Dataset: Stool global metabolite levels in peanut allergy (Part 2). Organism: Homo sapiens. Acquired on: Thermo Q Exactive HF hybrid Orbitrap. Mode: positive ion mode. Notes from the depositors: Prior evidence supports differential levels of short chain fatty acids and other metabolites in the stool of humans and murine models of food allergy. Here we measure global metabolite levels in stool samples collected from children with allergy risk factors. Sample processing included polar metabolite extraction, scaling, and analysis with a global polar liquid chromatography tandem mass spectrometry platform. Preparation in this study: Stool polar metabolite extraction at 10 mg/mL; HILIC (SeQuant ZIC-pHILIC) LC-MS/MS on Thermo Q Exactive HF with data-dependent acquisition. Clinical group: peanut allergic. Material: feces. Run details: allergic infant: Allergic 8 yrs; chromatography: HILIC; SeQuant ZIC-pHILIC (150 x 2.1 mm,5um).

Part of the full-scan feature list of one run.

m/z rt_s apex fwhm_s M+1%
169.0974 469 9.5e5 24 -
174.1125 469 9.3e5 29 -
188.0920 469 7.6e5 11 -
141.0960 471 2.3e6 10 7
299.1221 471 1.1e6 21 17
162.0761 471 9.0e5 14 -
270.1432 471 7.8e5 20 9
141.0364 473 1.5e6 8 -
130.0865 474 5.4e6 16 -
349.1113 476 1.3e6 25 -
132.0745 479 3.7e6 12 -
204.0872 479 8.3e5 21 -
69.0706 481 1.9e6 16 3
132.1165 481 8.7e5 12 -
196.0967 482 1.2e8 19 8
86.0970 482 9.3e7 21 5
139.1191 482 1.3e7 19 -
132.1295 482 3.9e6 12 20
132.0752 482 1.7e6 18 -
159.0767 482 1.7e6 17 -
349.1085 482 1.5e6 25 17
297.1792 482 1.2e6 18 20
223.1447 482 1.1e6 46 -
287.1243 482 1.0e6 19 -
92.1106 482 1.0e6 17 -
131.7417 482 8.6e5 13 36
368.2062 484 2.0e7 13 8
339.1538 484 3.9e6 18 13
133.0993 484 2.0e6 19 -
369.2079 484 1.9e6 14 11
132.1298 485 3.0e6 5 26
297.1816 485 1.1e6 19 22
173.1287 485 9.9e5 16 -
223.1429 487 1.0e6 30 -
180.1020 487 8.9e5 23 9
198.0754 487 8.6e5 21 -
259.0924 487 7.9e5 16 22
254.1383 489 5.1e7 16 4
118.0865 489 5.8e6 15 3
212.0952 489 2.8e6 27 -
171.0764 489 1.8e6 15 -
295.1408 489 1.4e6 18 -
295.1384 490 1.5e6 14 -
216.1598 490 8.1e5 15 11
386.1611 492 9.7e5 13 17
139.0502 495 1.9e7 15 2
150.0583 496 3.2e8 17 6
133.0318 496 2.5e7 15 2
182.0812 496 2.1e7 15 3
161.0921 496 1.1e7 15 3
104.0533 496 6.9e6 15 2
88.0762 496 5.2e6 13 2
151.0580 496 1.3e6 15 -
205.0971 498 5.5e7 19 7
156.0721 498 1.3e7 14 -
100.0762 498 1.8e6 12 -
257.1138 498 9.7e5 18 15
188.0706 499 1.0e7 16 4
160.0969 499 4.1e6 16 4
218.1138 499 1.6e6 13 8
150.0919 499 8.3e5 13 -
174.1127 501 1.5e6 19 7
241.1546 502 5.5e6 16 6
170.0813 502 4.1e6 17 5
157.0973 502 1.2e6 16 -
150.0252 502 9.6e5 8 5
203.1394 502 8.8e5 18 10
157.0608 505 9.8e6 14 3
129.1025 509 2.8e6 16 3
218.1027 509 1.1e6 17 7
203.1029 509 9.1e5 16 -
260.1492 510 1.8e7 16 4
226.1074 510 9.6e6 14 4
243.1228 510 9.6e6 13 5
225.1123 510 3.4e6 10 -
270.1337 510 2.5e6 11 6
265.1049 510 2.3e6 10 4
179.1068 510 2.1e6 10 5
190.0713 510 1.5e6 13 -
191.1029 510 1.5e6 17 -
186.0765 510 9.9e5 33 -
154.0499 512 1.6e7 16 4
138.0553 512 8.7e5 17 -
222.0974 514 1.1e7 17 3
204.0869 514 9.1e6 30 -
215.1029 514 1.9e6 14 5
148.0970 515 3.7e6 23 3
190.1077 517 1.2e6 17 -
235.1807 518 3.9e6 37 -
244.0797 518 2.3e6 17 4
206.1390 519 7.3e6 13 3
216.0982 519 6.2e6 16 3
187.1081 519 2.5e6 16 4
257.1500 519 1.5e6 10 8
171.1019 519 1.0e6 12 -
176.1285 519 9.8e5 16 -
243.0981 519 8.2e5 14 9
114.0918 520 1.4e6 21 -
189.1126 520 1.0e6 13 -
188.0921 520 9.2e5 24 -
